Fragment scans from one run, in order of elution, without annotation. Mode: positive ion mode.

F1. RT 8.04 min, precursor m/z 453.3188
- 133.083 <7>
- 135.027 <5>
- 139.073 <5>
- 311.296 <12>
- 387.739 <5>
- 396.305 <4>
- 453.317 <100>

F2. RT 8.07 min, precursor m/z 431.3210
- 89.058 <4>
- 98.982 <5>
- 165.090 <20>
- 243.090 <4>
- 267.019 <4>
- 274.762 <4>
- 283.260 <4>
- 311.292 <100>
- 312.299 <10>

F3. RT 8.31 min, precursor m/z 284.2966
- 82.064 <9>
- 107.084 <7>
- 185.149 <5>
- 240.273 <6>
- 242.279 <6>
- 243.278 <7>
- 252.245 <7>
- 284.297 <100>

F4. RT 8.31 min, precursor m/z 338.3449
- 83.086 <56>
- 100.107 <56>
- 123.116 <53>
- 133.088 <84>
- 143.115 <71>
- 153.127 <62>
- 170.160 <53>
- 277.122 <69>
- 321.311 <100>
- 322.214 <58>

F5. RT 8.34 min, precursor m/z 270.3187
- 128.154 <100>

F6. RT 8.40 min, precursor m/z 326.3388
- 128.058 <5>
- 146.109 <6>
- 203.110 <4>
- 266.285 <4>
- 268.298 <6>
- 274.243 <7>
- 284.242 <4>
- 284.293 <50>
- 285.298 <12>
- 326.338 <100>

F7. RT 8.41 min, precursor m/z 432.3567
- 95.081 <10>
- 98.981 <100>
- 109.100 <12>
- 111.041 <8>
- 165.079 <12>
- 178.174 <9>
- 191.108 <29>
- 311.298 <10>
- 394.378 <9>
- 432.357 <43>

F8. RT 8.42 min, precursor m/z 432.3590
- 98.982 <100>
- 116.993 <20>
- 151.071 <25>
- 164.079 <25>
- 191.104 <57>
- 194.974 <10>
- 210.988 <12>
- 283.259 <9>
- 414.359 <13>
- 432.361 <51>

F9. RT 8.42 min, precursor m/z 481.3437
- 120.076 <7>
- 225.183 <5>
- 256.242 <7>
- 299.134 <5>
- 309.285 <5>
- 327.206 <6>
- 393.323 <6>
- 431.213 <9>
- 479.403 <12>
- 481.348 <100>

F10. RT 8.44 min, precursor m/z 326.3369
- 98.984 <5>
- 188.216 <6>
- 284.293 <100>
- 285.300 <24>
- 324.331 <4>

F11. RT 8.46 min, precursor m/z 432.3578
- 98.982 <100>
- 164.083 <11>
- 166.982 <7>
- 171.140 <7>
- 179.002 <8>
- 189.092 <11>
- 191.108 <18>
- 248.017 <7>
- 325.311 <9>
- 432.364 <15>

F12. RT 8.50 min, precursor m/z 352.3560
- 86.058 <7>
- 100.069 <13>
- 189.137 <6>
- 273.056 <8>
- 320.326 <7>
- 347.938 <6>
- 352.354 <100>

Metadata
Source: Homo sapiens
Acquired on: maXis impact HD
Material: stool (fecal swab)
Extract: 90% ethanol-water
Method: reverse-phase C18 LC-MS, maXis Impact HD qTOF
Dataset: American Gut Phase 1 - Metabolomics
